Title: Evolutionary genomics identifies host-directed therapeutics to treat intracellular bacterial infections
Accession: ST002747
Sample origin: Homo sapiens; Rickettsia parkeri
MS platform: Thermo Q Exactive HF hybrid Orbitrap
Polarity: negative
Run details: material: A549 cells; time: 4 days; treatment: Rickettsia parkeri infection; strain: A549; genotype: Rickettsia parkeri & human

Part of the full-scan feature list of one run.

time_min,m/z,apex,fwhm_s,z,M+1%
3.91,169.8339,1.0e5,11,-,-
3.92,117.0269,3.6e5,5,-,-
3.92,122.0246,2.9e5,15,-,-
3.92,310.9472,1.4e5,9,-,-
3.92,252.9941,1.2e5,16,-,-
3.92,117.0333,1.0e5,10,-,-
3.92,162.9987,9.3e4,9,-,-
3.94,117.0079,1.2e5,2,-,-
3.94,189.8580,3.3e5,39,-,-
3.95,189.0768,1.3e5,9,-,-
3.96,176.9749,2.1e5,17,-,-
3.96,118.9924,1.1e5,11,-,-
3.97,337.0296,9.9e4,12,-,-
3.98,191.0136,1.2e5,16,-,-
3.98,117.0436,7.4e5,2,-,-
4.02,115.9207,1.1e6,59,-,-
4.02,255.8222,1.1e6,28,-,-
4.02,257.8192,9.4e5,28,-,-
4.02,213.8892,5.6e5,14,-,-
4.02,171.9469,3.6e5,20,-,-
4.02,215.8862,3.3e5,15,-,-
4.02,259.8161,3.2e5,28,-,-
4.02,203.0496,2.5e5,24,-,-
4.02,117.0154,1.6e5,3,-,-
4.02,119.9468,1.3e5,14,-,-
4.02,145.9235,1.0e5,36,-,-
4.04,100.9336,8.8e5,140,-,-
4.04,116.9963,4.0e5,3,-,-
4.04,157.0117,2.7e5,17,-,-
4.04,201.0380,1.8e5,9,-,-
4.06,146.9829,1.9e5,11,-,-
4.06,178.9203,1.9e5,12,-,-
4.07,92.9280,1.9e5,14,-,-
4.09,68.9957,3.5e5,2,-,-
4.09,91.0201,2.4e5,8,-,-
4.13,61.9882,1.2e6,3,-,-
4.13,90.9884,2.2e5,2,-,-
4.14,153.0668,3.5e5,10,-,-
4.15,197.0567,1.0e6,10,1,10
4.15,68.9957,4.0e5,21,-,-
4.17,310.9708,5.7e5,9,1,9
4.17,138.8753,1.6e5,19,-,-
4.17,112.9632,1.0e5,22,-,-
4.21,136.8774,1.4e5,19,-,-
4.23,357.0618,4.7e5,8,1,19
4.25,163.8965,1.3e5,26,-,-
4.26,243.7552,9.5e5,19,-,-
4.26,239.7604,8.4e5,18,1,2
4.26,299.7717,3.6e5,23,-,-
4.26,245.7523,2.7e5,19,-,-
4.26,303.7665,2.6e5,23,-,-
4.26,259.8364,1.7e5,19,-,-
4.26,165.8943,1.4e5,23,-,-
4.26,257.8387,1.1e5,19,-,-
4.26,208.7863,5.7e5,25,-,-
4.26,89.0087,2.4e5,6,-,-
4.30,89.0395,2.2e5,6,-,-
4.31,89.0097,1.7e5,8,-,-
4.32,140.9861,2.5e5,42,-,-
4.33,206.7891,1.2e6,26,-,-
4.33,204.7914,7.3e5,26,-,-
4.33,103.0037,4.2e5,21,-,-
4.33,233.8082,2.6e5,20,-,-
4.33,235.9260,2.5e5,32,-,-
4.33,61.9883,1.3e6,12,-,-
4.33,301.7693,5.3e5,23,-,-
4.33,265.8522,1.5e5,21,-,-
4.37,89.0401,2.0e5,8,-,-
4.38,287.7053,1.2e6,20,-,-
4.38,289.7027,4.2e5,18,-,-
4.38,184.8228,2.7e5,18,-,-
4.38,277.7579,2.0e5,11,-,-
4.38,335.6504,9.5e4,9,-,-
4.39,91.0195,2.4e5,2,-,-
4.39,220.7668,2.3e5,18,-,-
4.39,267.8503,1.3e5,22,-,-
4.39,279.7559,1.1e5,11,-,-
4.39,198.7988,9.2e4,19,-,-
4.40,283.7100,5.7e5,19,-,-
4.40,371.6093,1.7e5,6,-,-
4.40,331.6552,1.2e6,9,1,2
4.40,329.6574,1.0e6,10,-,-
4.40,375.6049,8.1e5,6,-,-
4.40,248.7410,7.1e5,16,-,-
4.40,373.6070,5.8e5,6,-,-
4.40,182.8248,5.7e5,19,-,-
4.40,377.6029,5.7e5,6,-,-
4.40,292.6907,5.1e5,7,1,7
4.40,298.6844,4.7e5,8,-,-
4.40,345.7190,4.4e5,11,1,9
4.40,327.6597,3.3e5,9,-,-
4.40,158.8449,2.3e5,9,-,-
4.40,343.7212,2.1e5,11,-,-
4.40,218.8961,1.9e5,9,-,-
4.40,389.6687,1.7e5,6,-,-
4.40,379.6008,1.4e5,6,-,-
4.41,180.8269,2.9e5,18,-,-
4.41,391.6666,1.8e5,6,-,-
4.41,205.9008,1.7e5,15,-,-
4.41,175.8715,1.0e5,9,-,-
4.41,275.7600,9.9e4,12,-,-
4.41,148.9041,9.3e4,13,-,-
4.41,220.8940,9.3e4,10,-,-
4.42,124.9243,3.3e5,11,-,-
4.42,224.8491,1.5e5,13,-,-
4.42,146.9062,9.2e4,12,-,-
4.42,61.9882,1.0e6,2,-,-
4.42,126.9222,3.6e5,12,-,-
4.42,233.9320,2.7e5,6,-,-
4.42,91.0200,2.3e5,12,-,-
4.43,224.7628,4.2e5,18,-,-
4.43,177.8695,2.1e5,7,-,-
4.43,254.7340,2.1e5,16,-,-
4.43,226.8471,1.8e5,10,-,-
4.43,179.8673,9.3e4,9,-,-
4.45,222.7648,5.0e5,18,-,-
4.48,231.8104,2.0e5,23,-,-
4.48,89.0405,1.2e5,4,-,-
4.49,804.5770,1.2e5,10,1,44
4.50,89.0088,1.2e5,8,-,-
4.52,178.8152,2.8e5,9,-,-
4.53,61.9883,1.2e6,6,-,-
4.54,176.8173,1.6e5,10,-,-
4.54,353.0490,4.7e5,6,1,21
4.54,776.5458,1.3e5,8,1,53
4.54,180.8129,1.3e5,9,-,-
4.60,126.9050,9.2e5,22,-,-
4.60,174.0229,7.2e5,11,-,-
4.60,130.0331,1.8e5,11,-,-
4.60,127.0012,1.7e5,55,-,-
4.61,135.0106,2.2e5,48,-,-
4.61,195.0510,1.3e5,14,-,-
4.63,199.8050,7.2e5,16,-,-
4.63,331.9079,1.2e5,6,-,-
4.63,201.8020,1.6e5,14,-,-
4.64,127.0764,1.1e6,6,-,-
4.65,270.9912,1.3e5,7,-,-
4.65,239.0537,9.6e4,6,-,-
4.66,180.8996,1.9e5,26,-,-
4.66,333.9049,1.1e5,6,-,-
4.67,231.0444,2.9e5,18,-,-
4.67,185.0567,2.0e5,16,-,-
4.67,140.9860,1.7e5,1,-,-
4.67,387.2867,9.4e4,8,-,-
4.69,170.8708,9.8e4,20,-,-
4.71,528.2734,1.6e5,13,1,31
4.71,187.8610,8.8e5,13,-,-
4.71,509.2886,2.3e5,12,-,-
4.71,220.1012,1.2e5,4,-,-
4.73,189.8580,5.5e5,13,-,-
4.73,214.8800,1.0e5,13,-,-
4.73,257.8192,5.5e5,18,-,-
4.73,164.8360,5.3e5,15,-,-
4.73,158.8466,1.2e5,15,-,-
4.74,132.8678,5.0e5,15,-,-
4.74,506.2887,1.1e5,10,-,-
4.75,88.0404,8.6e5,7,1,4
4.75,146.9385,7.9e5,91,-,-
4.75,255.8222,5.6e5,18,-,-
4.75,134.8651,4.1e5,13,-,-
4.75,259.8162,1.8e5,18,-,-
4.75,136.8630,1.7e5,13,-,-
4.75,102.9487,1.5e5,85,-,-
4.75,198.0383,1.3e5,8,-,-
4.75,174.0578,9.2e4,7,-,-
4.77,111.0198,1.9e5,3,-,-
4.80,374.1205,8.4e5,6,1,18
4.80,135.0591,2.2e5,2,-,-
4.81,397.1478,1.7e5,6,-,-
4.81,347.0732,1.2e5,12,-,-
4.82,203.0186,2.1e5,13,-,-
4.82,188.9331,1.3e5,88,-,-
4.83,126.9049,1.2e6,12,-,-
4.83,167.0560,8.9e5,11,-,-
4.83,234.9559,1.9e5,13,-,-
4.83,341.0391,1.3e5,13,-,-
4.83,111.0197,4.2e5,4,-,-
4.83,157.0272,1.7e5,11,-,-
4.83,189.9315,1.3e5,38,-,-
4.83,288.9799,1.2e5,4,-,-
4.83,334.0975,1.1e5,15,-,-
4.83,418.0927,9.6e4,12,-,-
4.83,415.1361,9.5e4,8,-,-
4.84,329.0851,7.4e5,16,-,-
4.84,342.9870,3.1e5,14,-,-
4.84,311.0498,2.3e5,13,-,-
4.84,358.0589,2.2e5,15,-,-
4.84,312.0786,9.7e4,5,-,-
4.84,69.7602,9.6e4,13,-,-
4.84,518.1448,9.4e4,5,-,-
4.84,317.0064,9.4e4,3,-,-
4.85,171.0078,1.9e5,15,-,-
4.85,356.1212,2.0e5,15,-,-
4.88,126.9049,1.2e6,7,-,-
4.88,311.9887,1.2e5,6,-,-
4.88,288.9734,1.1e5,9,-,-
4.89,135.0038,3.1e5,4,-,-
4.89,312.2015,1.2e5,10,-,-
4.91,111.0202,3.7e5,2,-,-
4.91,389.0615,1.9e5,16,-,-
4.91,388.9927,1.4e5,13,-,-
4.91,421.0677,1.2e5,10,-,-
4.91,61.9882,1.1e6,13,-,-
4.91,333.0940,6.4e5,15,-,-
4.91,266.0895,5.0e5,15,-,-
4.91,201.0338,4.5e5,8,-,-
4.91,445.1036,2.8e5,5,1,14
4.91,110.0246,2.5e5,13,-,-
4.91,181.0366,2.3e5,12,-,-
4.91,311.9931,1.9e5,11,-,-
4.91,72.2674,1.3e5,13,-,-
4.91,412.0199,1.3e5,15,-,-
4.91,371.0707,1.3e5,14,-,-
4.91,312.1163,1.2e5,14,-,-
4.91,328.0787,1.2e5,14,-,-
4.91,72.2687,1.1e5,13,-,-
4.91,60.7669,1.1e5,13,-,-
4.91,244.0593,9.5e4,9,-,-
4.91,152.0352,9.4e4,13,-,-
4.92,111.0197,4.8e5,7,-,-
4.92,339.0644,3.9e5,14,1,13
4.92,136.0282,3.0e5,13,-,-
4.92,298.8071,2.4e5,67,-,-
4.92,167.0462,2.4e5,6,-,-
4.92,366.0141,2.0e5,14,-,-
4.92,200.0564,1.5e5,13,-,-
4.92,60.7659,1.4e5,14,-,-
4.92,332.9583,1.1e5,11,-,-
4.92,280.9614,9.6e4,13,-,-
4.93,92.0254,2.7e5,13,-,-
4.93,132.0487,2.4e5,6,-,-
4.94,379.1007,2.4e5,8,-,-
4.94,180.0158,4.7e5,5,-,-
4.94,424.0856,3.6e5,6,1,20
4.94,242.9935,1.7e5,10,-,-
4.94,281.0434,1.2e5,7,-,-
4.94,91.0003,9.3e4,15,-,-
4.95,312.1918,1.4e5,7,-,-
4.95,243.1287,1.3e5,8,-,-
4.95,289.1540,1.2e5,8,-,-
4.95,447.1127,1.1e5,5,-,-
4.97,291.0834,9.2e4,11,-,-
4.97,135.0504,1.2e5,7,-,-
4.98,78.0241,1.6e5,14,-,-
4.98,330.0886,9.6e4,14,-,-
4.98,380.0825,3.7e5,14,-,-
4.98,78.0256,1.3e5,14,-,-
4.99,362.0919,1.0e5,10,-,-
5.00,747.5666,1.0e6,11,-,-
5.00,745.5511,1.2e5,10,1,62
5.01,749.5734,1.2e5,11,-,-
5.03,748.5699,4.5e5,11,-,-
5.03,90.9884,2.5e5,3,-,-
5.04,94.9950,4.5e5,50,-,-
5.04,483.2730,2.4e5,8,-,-
5.04,719.5356,2.1e5,6,1,45
5.04,354.1057,3.5e5,9,-,-
5.06,91.0193,2.3e5,2,-,-
5.07,332.0822,1.1e5,8,1,25
5.07,126.9050,1.1e6,3,-,-
5.08,94.9950,4.2e5,3,-,-
5.08,132.8678,5.2e5,9,-,-
5.08,197.8079,2.7e5,4,-,-
5.08,255.8222,2.5e5,4,-,-
5.08,257.8192,2.4e5,4,-,-
5.08,195.8108,2.2e5,4,-,-
5.08,199.8050,1.3e5,4,-,-
5.10,187.8610,5.1e5,4,-,-
5.10,164.8360,4.5e5,5,-,-
5.10,94.9950,4.5e5,18,-,-
5.10,189.8580,3.3e5,4,-,-
5.10,172.8678,9.6e4,7,-,-
5.11,212.8814,1.8e5,4,-,-
5.11,214.8787,1.2e5,4,-,-
5.11,90.9881,2.3e5,5,-,-
5.12,61.9882,8.8e5,3,-,-
5.12,170.8708,1.4e5,7,-,-
5.12,229.0484,3.3e5,6,1,11
5.12,91.0203,2.1e5,5,-,-
5.13,331.0784,8.6e5,9,-,-
5.14,126.9050,9.5e5,3,-,-
5.16,239.0773,1.3e6,10,1,9
5.16,162.0230,1.3e5,11,-,-
5.18,126.9049,9.5e5,1,-,-
5.18,184.0745,3.6e5,7,1,7
5.18,90.9874,2.2e5,4,-,-
5.18,86.9936,1.5e5,5,-,-
5.19,236.1140,7.5e5,7,1,11
5.19,524.3360,3.6e5,6,1,29
5.19,154.9961,2.9e5,12,-,-
5.19,226.0851,2.2e5,8,1,12
5.19,91.0055,1.8e5,1,-,-
5.19,294.0283,1.1e5,7,-,-
5.19,608.3575,1.1e5,5,1,36
5.20,278.1245,4.3e5,7,-,-
5.20,281.0878,2.6e5,8,-,-
5.20,87.0242,1.4e5,4,-,-
5.20,253.1041,1.3e5,7,-,-
5.21,241.1194,1.4e5,7,1,19
5.22,86.9944,1.6e5,3,-,-
5.22,564.3311,1.4e5,5,1,40
5.23,747.5668,7.4e5,5,1,47
5.23,255.0879,1.2e5,11,-,-
5.23,464.3149,3.0e5,5,-,-
5.23,197.0068,1.6e5,16,-,-
5.25,90.9874,2.4e5,9,-,-
5.26,540.3312,1.1e6,4,1,27
5.26,502.2946,1.2e5,6,1,28
5.26,279.1274,1.2e5,3,-,-
5.28,538.3154,1.2e6,5,1,28
5.28,462.2993,2.2e5,5,-,-
5.29,91.0191,2.3e5,7,-,-
5.29,87.0233,2.1e5,5,-,-
5.30,249.0771,1.0e5,6,-,-
5.30,568.3626,7.4e5,4,1,30
5.30,227.9367,1.5e5,10,-,-
5.31,248.0800,1.1e6,8,2,26
5.31,497.1676,6.3e5,8,1,25
5.31,232.9390,2.6e5,21,-,-
5.31,274.9497,1.2e5,10,-,-
5.31,222.9102,1.2e5,12,-,-
5.32,572.3845,1.0e5,4,-,-
5.32,61.9882,7.5e5,11,-,-
5.33,566.3467,1.0e6,5,1,27
5.33,500.2786,3.7e5,4,1,29
5.33,274.1119,1.2e5,8,-,-
5.33,615.4014,1.0e5,4,-,-
5.34,214.8785,1.7e5,8,-,-
5.34,212.8814,2.3e5,10,-,-
5.35,564.3310,1.2e5,5,-,-
5.36,126.9049,9.7e5,11,-,-
5.36,478.2941,3.5e5,4,1,25
5.36,512.2995,2.8e5,4,1,28
5.36,119.0349,1.4e5,8,-,-
5.36,554.3831,1.3e5,4,1,30
5.37,582.3418,1.8e5,4,1,34
5.37,530.3025,2.1e5,4,1,26
5.37,277.1404,1.7e5,3,-,-
5.38,552.3674,2.6e5,4,1,31
5.38,241.0723,2.0e5,8,2,29
5.40,277.0499,1.3e5,12,-,-
5.41,483.1518,1.3e5,9,-,-
5.41,61.9882,1.0e6,6,-,-
5.42,189.0238,1.3e5,4,-,-
5.42,299.0318,1.0e5,12,-,-
5.43,303.0268,4.1e5,9,1,10
5.43,360.2393,9.5e4,4,-,-
5.43,188.9852,2.7e5,9,-,-
5.43,450.2629,2.0e5,6,-,-
5.43,189.0440,1.5e5,8,-,-
5.43,516.3228,1.0e5,4,1,31
5.44,111.0563,2.9e5,7,-,-
5.45,143.0461,4.6e5,7,1,6
5.45,313.8989,2.1e5,8,-,-
5.45,246.9926,1.8e5,10,-,-
5.45,316.9038,1.5e5,9,-,-
5.45,315.8957,1.4e5,9,-,-
5.45,349.0963,9.2e4,3,-,-
5.46,252.0296,6.5e5,7,-,-
5.46,257.0213,2.8e5,9,1,7
5.46,401.0569,2.0e5,7,-,-
5.46,190.0322,1.3e5,4,-,-
5.46,288.9588,3.7e5,9,-,-
5.46,568.3628,2.0e5,4,1,37
5.46,329.9621,1.8e5,7,-,-
5.46,278.9299,1.6e5,10,-,-
5.46,432.9947,1.1e5,7,-,-
5.47,225.0106,1.2e6,9,-,-
5.47,227.0076,4.1e5,8,1,7
5.47,512.2995,3.6e5,4,1,23
5.47,287.0107,1.7e5,9,-,-
5.48,61.9882,1.2e6,3,-,-
5.48,126.9050,9.3e5,23,-,-
5.48,480.3099,7.2e5,5,-,-
5.48,573.3907,2.3e5,4,1,30
5.49,190.0323,9.7e4,4,-,-
5.50,189.0808,2.9e5,9,-,-
5.50,314.9069,2.3e5,10,-,-
5.50,481.3132,1.8e5,6,-,-
5.50,274.0116,1.0e5,9,-,-
5.50,478.2941,3.9e5,5,1,26
5.51,90.9871,2.4e5,8,-,-
5.51,485.3380,1.9e5,5,1,27
5.53,540.3311,6.7e5,3,1,29
5.53,199.8050,2.1e5,15,-,-
5.54,197.8079,4.8e5,10,-,-
5.54,341.0674,2.6e5,5,1,14
5.54,158.8467,1.9e5,12,-,-
5.54,255.8222,4.1e5,12,-,-
5.54,195.8109,3.5e5,15,-,-
5.56,187.8610,7.8e5,12,-,-
5.56,189.8580,4.8e5,12,-,-
5.56,257.8193,4.4e5,13,-,-
5.56,497.1677,3.9e5,5,1,29
5.56,259.8162,1.4e5,13,-,-
5.57,248.0801,5.7e5,5,2,26
5.57,526.3518,3.0e5,4,1,24
5.57,464.3150,1.7e5,4,1,28
5.58,452.2787,3.9e5,6,-,-
5.58,311.1402,1.7e5,4,1,22
